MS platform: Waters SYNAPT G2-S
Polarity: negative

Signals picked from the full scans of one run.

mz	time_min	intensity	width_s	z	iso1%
729.559	13.07	6.1e2	25	-	-
602.209	13.07	5.8e2	23	-	-
686.511	13.07	4.6e2	20	-	-
858.518	13.07	4.1e2	37	-	-
255.233	13.07	3.9e2	23	-	-
282.253	13.07	3.8e2	17	-	-
814.526	13.07	3.5e2	18	-	-
836.515	13.07	3.3e2	13	-	-
855.588	13.07	3.1e2	24	-	-
671.466	13.07	3.0e2	34	-	-
873.453	13.07	2.9e2	19	-	-
713.530	13.07	2.5e2	19	-	-
822.599	13.07	2.4e2	25	-	-
808.555	13.07	2.3e2	15	-	-
832.570	13.07	2.0e2	9	-	-
757.592	13.09	9.1e2	26	-	-
741.525	13.09	8.8e2	36	-	-
339.326	13.09	4.8e2	4	-	-
824.547	13.09	3.6e2	7	1	40
676.492	13.09	3.3e2	15	-	-
553.466	13.09	3.0e2	5	-	-
667.524	13.09	2.8e2	11	-	-
784.511	13.09	2.8e2	16	-	-
841.448	13.09	2.7e2	14	-	-
599.191	13.09	2.3e2	10	-	-
237.037	13.09	2.3e2	24	-	-
819.569	13.09	2.2e2	6	-	-
845.690	13.09	2.0e2	10	-	-
874.454	13.11	4.3e2	11	-	-
831.516	13.11	3.7e2	16	1	84
878.487	13.11	3.4e2	9	-	-
504.299	13.11	3.3e2	24	-	-
876.468	13.11	3.2e2	36	-	-
437.364	13.11	2.9e2	7	-	-
451.265	13.11	2.8e2	17	-	-
738.536	13.11	2.7e2	12	-	-
836.449	13.11	2.7e2	23	-	-
770.512	13.11	2.6e2	17	-	-
530.325	13.11	2.6e2	5	-	-
464.276	13.11	2.3e2	12	-	-
280.165	13.11	2.1e2	9	-	-
851.559	13.11	2.1e2	16	-	-
845.480	13.13	8.1e2	11	-	-
801.454	13.13	7.2e2	10	-	-
782.606	13.13	4.1e2	11	-	-
666.402	13.13	3.5e2	11	-	-
848.523	13.13	3.0e2	9	-	-
878.508	13.13	2.5e2	11	-	-
821.548	13.13	2.3e2	11	-	-
758.528	13.13	2.2e2	27	-	-
909.554	13.13	2.2e2	7	-	-
625.204	13.14	5.1e2	23	-	-
628.231	13.14	4.9e2	8	-	-
730.536	13.14	4.0e2	9	-	-
648.458	13.14	3.8e2	15	-	-
782.531	13.14	2.9e2	31	-	-
673.503	13.14	2.1e2	20	-	-
756.524	13.14	2.0e2	6	-	-
812.527	13.16	5.0e2	6	-	-
796.586	13.16	3.2e2	13	-	-
837.532	13.16	2.8e2	9	1	62
554.325	13.16	2.6e2	21	-	-
715.510	13.18	8.5e2	33	-	-
698.511	13.18	7.9e2	19	-	-
566.476	13.18	3.6e2	12	-	-
755.575	13.18	3.0e2	43	-	-
331.264	13.18	3.0e2	27	-	-
687.512	13.18	3.0e2	27	-	-
832.612	13.18	2.9e2	16	-	-
832.535	13.18	2.4e2	16	-	-
859.518	13.18	2.3e2	7	-	-
840.539	13.18	2.0e2	15	-	-
828.485	13.21	4.8e2	6	-	-
761.538	13.21	3.9e2	14	-	-
814.437	13.21	3.8e2	14	-	-
655.602	13.21	3.4e2	12	-	-
580.222	13.21	3.2e2	9	-	-
700.609	13.21	3.2e2	14	-	-
720.499	13.21	2.9e2	11	-	-
530.311	13.21	2.6e2	16	-	-
797.517	13.21	2.0e2	9	-	-
792.542	13.22	8.3e2	9	-	-
830.517	13.22	3.7e2	14	-	-
806.577	13.22	3.5e2	13	-	-
780.506	13.22	2.6e2	16	-	-
895.497	13.22	2.0e2	9	-	-
718.543	13.22	1.9e2	9	-	-
690.580	13.24	7.7e2	11	1	46
848.549	13.24	2.7e2	11	-	-
882.584	13.24	2.6e2	37	-	-
752.525	13.27	4.8e2	7	1	52
654.601	13.29	4.8e2	15	-	-
830.602	13.29	3.6e2	5	-	-
1193.845	13.29	3.2e2	6	1	59
780.567	13.29	2.9e2	5	-	-
846.514	13.29	2.2e2	11	-	-
763.511	13.29	2.0e2	4	-	-
702.525	13.31	2.7e2	11	-	-
467.283	13.31	2.7e2	4	-	-
832.589	13.31	2.1e2	11	-	-
149.995	13.33	9.1e2	5	-	-
411.347	13.33	7.5e2	5	1	30
248.973	13.33	4.6e2	7	-	-
755.524	13.33	2.6e2	10	-	-
367.358	13.34	1.3e3	6	-	-
369.336	13.34	3.6e2	6	-	-
503.284	13.34	2.3e2	6	-	-
784.514	13.39	1.3e3	13	-	-
828.483	13.39	1.1e3	8	-	-
96.960	13.39	1.1e3	4	-	-
821.565	13.39	1.1e3	6	-	-
754.529	13.39	1.1e3	5	-	-
758.497	13.39	7.0e2	5	-	-
771.514	13.41	1.4e3	6	-	-
814.476	13.41	1.2e3	12	1	77
819.518	13.41	1.2e3	7	1	73
673.478	13.41	1.2e3	9	-	-
778.512	13.41	1.1e3	8	-	-
894.496	13.41	1.1e3	4	-	-
786.526	13.41	1.0e3	10	-	-
854.500	13.41	1.0e3	7	-	-
100.926	13.41	9.9e2	10	-	-
582.192	13.41	9.4e2	5	-	-
788.528	13.41	6.4e2	10	-	-
769.499	13.41	5.8e2	9	-	-
745.504	13.41	5.8e2	8	-	-
437.266	13.41	5.6e2	11	-	-
793.500	13.41	4.7e2	10	-	-
768.551	13.42	1.4e3	13	-	-
933.532	13.42	1.4e3	7	-	-
926.518	13.42	1.4e3	5	-	-
642.207	13.42	1.3e3	4	-	-
820.559	13.42	1.2e3	6	-	-
821.415	13.42	6.9e2	9	-	-
818.527	13.42	6.6e2	14	-	-
923.487	13.42	5.2e2	6	-	-
965.520	13.44	1.2e3	5	-	-
664.195	13.44	1.2e3	4	1	56
889.557	13.44	1.2e3	7	-	-
981.517	13.44	1.2e3	4	-	-
902.534	13.44	1.2e3	10	-	-
871.534	13.44	1.1e3	7	1	78
824.547	13.44	9.6e2	12	1	53
947.509	13.44	9.5e2	6	1	86
697.355	13.44	9.4e2	4	-	-
944.506	13.44	8.9e2	3	1	69
807.501	13.44	8.6e2	10	-	-
790.558	13.44	8.1e2	8	1	51
582.235	13.44	7.7e2	4	-	-
925.500	13.44	7.7e2	8	-	-
536.251	13.44	7.7e2	7	-	-
554.322	13.44	7.6e2	4	-	-
552.309	13.44	7.2e2	6	-	-
616.195	13.44	7.1e2	5	-	-
963.509	13.44	7.0e2	3	-	-
924.502	13.44	6.1e2	8	-	-
385.172	13.44	5.7e2	15	-	-
797.532	13.44	5.4e2	10	-	-
918.544	13.44	5.0e2	6	-	-
813.539	13.44	5.0e2	17	-	-
929.534	13.44	4.9e2	9	-	-
814.537	13.44	4.8e2	14	-	-
847.525	13.46	1.4e3	4	1	86
660.256	13.46	1.3e3	8	-	-
596.295	13.46	1.0e3	10	-	-
305.247	13.46	8.7e2	6	-	-
301.217	13.46	8.6e2	8	-	-
540.330	13.46	8.4e2	8	-	-
608.391	13.46	7.3e2	5	-	-
612.329	13.46	7.2e2	7	-	-
867.651	13.46	6.8e2	4	-	-
638.181	13.46	6.7e2	5	-	-
708.181	13.46	6.1e2	4	-	-
875.559	13.46	5.9e2	10	-	-
214.048	13.46	5.7e2	5	-	-
892.518	13.46	5.3e2	7	-	-
736.525	13.46	4.9e2	10	-	-
452.277	13.47	1.4e3	11	-	-
746.561	13.47	1.0e3	12	-	-
718.537	13.47	9.7e2	8	1	52
872.555	13.47	9.6e2	5	-	-
803.628	13.47	9.3e2	9	1	52
248.080	13.47	8.8e2	10	-	-
1089.509	13.47	8.2e2	9	-	-
1001.556	13.47	7.2e2	4	-	-
797.651	13.47	7.0e2	10	-	-
816.507	13.47	6.8e2	13	-	-
771.638	13.47	6.5e2	11	-	-
687.544	13.47	6.3e2	7	-	-
331.264	13.47	6.2e2	7	-	-
878.584	13.47	5.9e2	5	-	-
255.233	13.47	5.5e2	14	-	-
399.188	13.47	4.7e2	10	-	-
790.500	13.47	4.0e2	5	-	-
654.604	13.49	1.4e3	7	-	-
857.671	13.49	1.4e3	8	-	-
799.667	13.49	1.2e3	8	1	58
858.678	13.49	1.2e3	6	-	-
760.555	13.49	1.2e3	4	1	41
594.280	13.49	1.2e3	7	-	-
779.558	13.49	1.0e3	14	-	-
800.541	13.49	1.0e3	8	-	-
614.268	13.49	9.8e2	10	1	42
329.249	13.49	8.5e2	9	-	-
792.560	13.49	5.8e2	10	-	-
880.604	13.49	5.0e2	14	-	-
192.083	13.51	1.2e3	13	-	-
199.091	13.51	1.2e3	12	2	24
728.237	13.51	6.0e2	8	-	-
750.238	13.51	5.5e2	6	-	-
785.651	13.51	4.4e2	4	-	-
843.583	13.51	4.2e2	9	-	-
694.209	13.51	3.1e2	7	-	-
772.227	13.53	9.2e2	10	1	51
900.493	13.53	6.8e2	12	-	-
185.075	13.53	5.3e2	12	-	-
150.916	13.53	4.5e2	12	-	-
796.224	13.53	4.5e2	9	-	-
662.267	13.53	4.3e2	9	-	-
924.486	13.53	3.1e2	7	-	-
682.255	13.54	9.0e2	8	1	43
407.154	13.54	5.5e2	10	-	-
968.482	13.54	3.0e2	8	-	-
288.620	13.54	2.5e2	9	-	-
840.214	13.57	4.9e2	11	-	-
818.235	13.57	3.5e2	5	-	-
421.169	13.57	3.2e2	11	-	-
89.025	13.57	3.0e2	10	-	-
872.564	13.57	3.0e2	6	-	-
268.868	13.59	4.4e2	11	-	-
616.221	13.59	4.4e2	11	-	-
393.138	13.59	4.0e2	11	-	-
166.910	13.59	2.8e2	11	-	-
404.844	13.59	2.7e2	9	-	-
366.929	13.59	2.6e2	10	-	-
297.617	13.61	5.2e2	7	-	-
845.697	13.61	3.8e2	6	-	-
478.847	13.62	8.6e2	14	-	-
157.012	13.62	5.6e2	14	-	-
292.986	13.62	4.3e2	18	-	-
330.880	13.62	3.7e2	10	-	-
308.914	13.62	3.3e2	5	-	-
976.188	13.62	2.3e2	7	-	-
102.957	13.64	7.8e2	10	-	-
434.916	13.64	2.7e2	21	-	-
170.944	13.64	2.7e2	15	-	-
410.859	13.66	9.5e2	15	-	-
360.974	13.66	4.3e2	17	-	-
654.841	13.66	3.3e2	8	-	-
374.906	13.67	7.4e2	13	-	-
614.821	13.67	6.9e2	16	-	-
682.810	13.67	6.6e2	12	-	-
750.796	13.67	6.2e2	10	-	-
306.919	13.69	8.5e2	19	-	-
546.834	13.69	8.5e2	10	-	-
442.894	13.69	8.3e2	12	-	-
510.880	13.69	7.2e2	11	-	-
660.860	13.69	7.0e2	9	-	-
578.868	13.69	6.8e2	12	-	-
524.886	13.69	6.3e2	16	-	-
592.873	13.69	5.5e2	13	-	-
646.854	13.69	4.7e2	10	-	-
1016.760	13.69	4.3e2	8	-	-
240.929	13.69	4.3e2	17	-	-
562.897	13.69	3.9e2	11	-	-
964.762	13.69	3.9e2	9	1	56
902.750	13.69	3.4e2	9	-	-
766.769	13.69	3.4e2	10	-	-
798.792	13.69	2.9e2	9	-	-
881.784	13.69	2.6e2	11	-	-
444.891	13.69	2.5e2	22	-	-
883.784	13.69	2.2e2	8	-	-
558.886	13.69	2.1e2	14	-	-
938.804	13.71	9.7e2	6	-	-
796.836	13.71	8.5e2	6	-	-
932.806	13.71	8.1e2	9	1	92
238.932	13.71	8.0e2	20	-	-
1000.793	13.71	7.5e2	7	1	88
862.838	13.71	7.3e2	5	-	-
954.758	13.71	7.2e2	8	-	-
1084.758	13.71	7.0e2	4	-	-
1068.782	13.71	6.8e2	5	-	-
864.822	13.71	6.8e2	7	1	86
998.810	13.71	6.6e2	6	-	-
1082.772	13.71	6.5e2	4	-	-
1022.751	13.71	6.4e2	6	-	-
728.846	13.71	6.4e2	11	-	-
842.827	13.71	6.4e2	6	-	-
896.823	13.71	6.0e2	4	-	-
959.813	13.71	5.8e2	6	-	-
854.829	13.71	5.5e2	7	-	-
855.825	13.71	5.3e2	5	-	-
734.824	13.71	5.1e2	8	-	-
630.886	13.71	5.0e2	8	-	-
964.817	13.71	4.9e2	5	-	-
880.792	13.71	4.7e2	9	-	-
967.800	13.71	4.6e2	5	-	-
970.729	13.71	3.9e2	8	-	-
912.802	13.71	3.4e2	5	-	-
1009.776	13.71	3.3e2	5	-	-
496.949	13.71	3.2e2	7	-	-
926.793	13.71	3.1e2	11	-	-
676.829	13.71	2.6e2	10	-	-
1086.756	13.71	2.1e2	6	-	-
556.879	13.71	2.0e2	15	-	-
650.866	13.73	1.1e3	12	-	-
946.796	13.73	1.1e3	7	-	-
892.791	13.73	1.0e3	5	-	-
718.852	13.73	1.0e3	6	-	-
1006.792	13.73	9.6e2	5	-	-
1114.768	13.73	9.2e2	4	-	-
960.775	13.73	9.2e2	6	-	-
910.810	13.73	7.6e2	5	-	-
426.923	13.73	7.6e2	11	-	-
802.822	13.73	7.5e2	7	-	-
941.795	13.73	7.4e2	6	-	-
1020.777	13.73	7.3e2	6	-	-
1074.767	13.73	7.3e2	6	1	51
766.852	13.73	7.1e2	8	-	-
818.784	13.73	6.9e2	9	-	-
494.909	13.73	6.6e2	11	-	-
925.822	13.73	6.5e2	6	-	-
836.825	13.73	6.3e2	5	-	-
886.768	13.73	5.6e2	10	1	65
954.746	13.73	5.4e2	9	-	-
456.899	13.73	5.1e2	18	-	-
948.781	13.73	4.9e2	9	-	-
922.814	13.73	4.8e2	9	-	-
1152.738	13.73	4.6e2	6	-	-
943.784	13.73	4.5e2	8	-	-
1016.774	13.73	4.5e2	8	-	-
952.788	13.73	4.4e2	6	-	-
1111.766	13.73	4.4e2	6	-	-
939.794	13.73	4.2e2	8	-	-
994.773	13.73	4.2e2	6	-	-
873.811	13.73	3.8e2	5	-	-
782.827	13.73	3.7e2	8	-	-
538.882	13.73	3.7e2	5	-	-
1018.765	13.73	3.7e2	6	-	-
388.910	13.73	3.4e2	15	-	-
852.811	13.73	3.1e2	8	-	-
578.860	13.73	2.7e2	8	-	-
730.818	13.73	2.5e2	9	-	-
959.754	13.73	2.5e2	10	-	-
824.808	13.75	1.1e3	6	1	26
620.845	13.75	1.1e3	8	-	-
1028.764	13.75	9.7e2	6	-	-
688.829	13.75	9.3e2	6	-	-
756.818	13.75	8.8e2	7	-	-
666.840	13.75	7.1e2	9	-	-
918.799	13.75	6.3e2	5	-	-
552.856	13.75	6.0e2	9	-	-
786.845	13.75	5.7e2	11	-	-
744.819	13.75	5.0e2	9	-	-
1096.746	13.75	4.8e2	7	-	-
358.935	13.75	4.7e2	14	-	-
812.805	13.75	4.7e2	7	-	-
834.759	13.75	4.4e2	7	-	-
866.787	13.75	4.2e2	8	-	-
942.766	13.75	3.1e2	9	-	-
222.961	13.75	3.1e2	13	-	-
858.801	13.75	3.0e2	12	-	-
927.797	13.75	3.0e2	5	-	-
902.735	13.75	2.4e2	8	-	-
394.890	13.77	8.2e2	13	-	-
598.852	13.77	6.5e2	10	-	-
290.948	13.77	5.7e2	13	-	-
530.865	13.77	5.2e2	9	-	-
802.810	13.77	4.9e2	10	-	-
264.934	13.77	4.3e2	7	-	-
790.815	13.77	3.8e2	16	-	-
365.888	13.77	3.8e2	10	-	-
600.850	13.77	3.1e2	17	-	-
896.761	13.77	3.0e2	9	-	-
670.815	13.79	4.2e2	8	-	-
534.843	13.79	4.1e2	18	-	-
462.878	13.79	3.3e2	15	-	-
722.826	13.79	3.2e2	8	-	-
376.903	13.79	3.1e2	19	-	-
602.826	13.79	2.9e2	11	-	-
738.804	13.79	2.7e2	17	-	-
298.942	13.81	4.2e2	21	-	-
464.877	13.81	3.9e2	22	-	-
806.790	13.81	3.1e2	16	-	-
466.854	13.81	3.0e2	13	-	-
366.929	13.81	2.7e2	4	-	-
698.788	13.81	2.1e2	6	-	-
518.869	13.82	8.4e2	12	-	-
586.856	13.82	6.1e2	14	-	-
420.904	13.82	3.0e2	11	-	-
596.839	13.82	2.7e2	10	-	-
502.896	13.82	2.5e2	7	-	-
604.829	13.84	3.0e2	11	-	-
352.920	13.84	2.9e2	13	-	-
475.835	13.84	2.4e2	9	-	-
308.098	13.84	2.0e2	13	-	-
382.894	13.86	6.3e2	13	-	-
398.867	13.86	4.8e2	16	-	-
460.836	13.86	3.6e2	10	-	-
536.843	13.86	3.5e2	12	-	-
